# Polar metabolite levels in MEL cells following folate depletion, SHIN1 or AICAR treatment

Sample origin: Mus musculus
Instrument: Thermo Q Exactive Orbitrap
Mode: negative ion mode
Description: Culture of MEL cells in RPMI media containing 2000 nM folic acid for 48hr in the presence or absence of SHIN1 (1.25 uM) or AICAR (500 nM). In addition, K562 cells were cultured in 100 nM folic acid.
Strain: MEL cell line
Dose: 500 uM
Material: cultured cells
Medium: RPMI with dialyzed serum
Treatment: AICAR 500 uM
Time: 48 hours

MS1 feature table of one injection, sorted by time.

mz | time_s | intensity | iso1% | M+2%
168.054 | 294 | 7.5e4 | - | -
87.045 | 294 | 7.3e4 | - | -
173.095 | 296 | 7.1e5 | - | -
709.072 | 296 | 3.1e5 | - | -
157.123 | 296 | 1.8e5 | - | -
317.051 | 296 | 1.0e5 | - | -
377.073 | 296 | 1.0e5 | - | -
240.012 | 296 | 9.0e4 | - | -
116.051 | 296 | 8.6e4 | - | -
111.008 | 297 | 3.1e5 | - | -
411.068 | 297 | 8.3e4 | - | -
82.030 | 297 | 8.2e4 | - | -
139.015 | 298 | 1.4e5 | - | -
535.074 | 298 | 9.0e4 | - | -
143.107 | 298 | 8.6e4 | - | -
563.137 | 298 | 8.4e4 | - | -
375.073 | 298 | 7.2e4 | - | -
319.067 | 300 | 2.9e5 | - | -
133.041 | 300 | 2.4e5 | - | -
139.051 | 300 | 1.3e5 | - | -
494.076 | 300 | 7.6e4 | - | -
395.046 | 301 | 2.5e5 | 19 | -
409.042 | 301 | 1.5e5 | - | -
490.101 | 301 | 9.2e4 | - | -
253.217 | 301 | 7.7e4 | - | -
260.040 | 303 | 2.2e5 | - | -
88.040 | 303 | 1.9e5 | - | -
158.009 | 303 | 9.2e4 | - | -
181.050 | 303 | 8.8e4 | - | -
288.007 | 303 | 8.4e4 | - | -
267.121 | 303 | 7.5e4 | - | -
420.059 | 303 | 7.2e4 | - | -
130.998 | 304 | 3.9e5 | - | -
401.057 | 304 | 3.7e5 | - | -
311.088 | 304 | 3.0e5 | - | -
84.045 | 304 | 1.6e5 | - | -
341.099 | 304 | 9.7e4 | - | -
821.577 | 304 | 7.1e4 | - | -
252.110 | 306 | 1.4e5 | - | -
172.958 | 307 | 5.0e5 | - | -
305.051 | 308 | 1.7e5 | - | -
257.041 | 308 | 1.7e5 | - | -
263.088 | 308 | 1.6e5 | - | -
129.055 | 308 | 8.5e4 | - | -
378.085 | 310 | 7.8e5 | 13 | -
130.051 | 310 | 6.5e5 | - | -
463.089 | 310 | 5.5e5 | 16 | -
367.052 | 310 | 5.4e5 | 14 | -
348.062 | 310 | 4.8e5 | - | -
277.073 | 310 | 4.8e5 | - | -
214.035 | 310 | 3.8e5 | - | -
229.046 | 310 | 3.5e5 | - | -
217.052 | 310 | 2.5e5 | - | -
377.088 | 310 | 2.1e5 | - | -
258.061 | 310 | 2.0e5 | - | -
376.069 | 310 | 2.0e5 | - | -
263.057 | 310 | 1.5e5 | - | -
462.093 | 310 | 1.4e5 | - | -
321.027 | 310 | 1.4e5 | - | -
169.098 | 310 | 1.2e5 | - | -
454.083 | 310 | 1.2e5 | - | -
333.063 | 310 | 1.2e5 | - | -
203.039 | 310 | 1.1e5 | - | -
274.074 | 310 | 1.1e5 | - | -
264.072 | 310 | 1.1e5 | - | -
308.992 | 310 | 9.0e4 | - | -
377.053 | 310 | 8.7e4 | - | -
217.016 | 310 | 7.7e4 | - | -
323.107 | 310 | 7.6e4 | - | -
136.028 | 311 | 3.9e5 | - | -
123.020 | 311 | 2.9e5 | - | -
249.025 | 311 | 1.8e5 | - | -
131.046 | 311 | 1.7e5 | - | -
140.035 | 311 | 1.7e5 | - | -
279.053 | 311 | 1.3e5 | - | -
140.046 | 311 | 9.7e4 | - | -
103.040 | 311 | 8.8e4 | - | -
151.051 | 313 | 4.9e5 | - | -
290.051 | 313 | 1.6e5 | - | -
212.020 | 313 | 1.5e5 | - | -
405.096 | 313 | 1.3e5 | - | -
113.035 | 313 | 8.9e4 | - | -
268.046 | 313 | 7.1e4 | - | -
273.072 | 314 | 2.5e5 | - | -
283.057 | 314 | 1.5e5 | - | -
195.041 | 314 | 1.2e5 | - | -
249.061 | 314 | 8.9e4 | - | -
318.046 | 314 | 7.4e4 | - | -
286.068 | 316 | 4.7e5 | - | -
76.970 | 316 | 4.1e5 | - | -
322.078 | 316 | 3.8e5 | - | -
95.980 | 316 | 3.4e5 | - | -
294.993 | 316 | 2.4e5 | - | -
257.030 | 316 | 1.5e5 | - | -
125.024 | 316 | 9.7e4 | - | -
259.009 | 316 | 9.3e4 | - | -
122.967 | 316 | 8.7e4 | - | -
233.047 | 317 | 9.6e4 | - | -
91.040 | 317 | 9.1e4 | - | -
341.080 | 317 | 9.0e4 | - | -
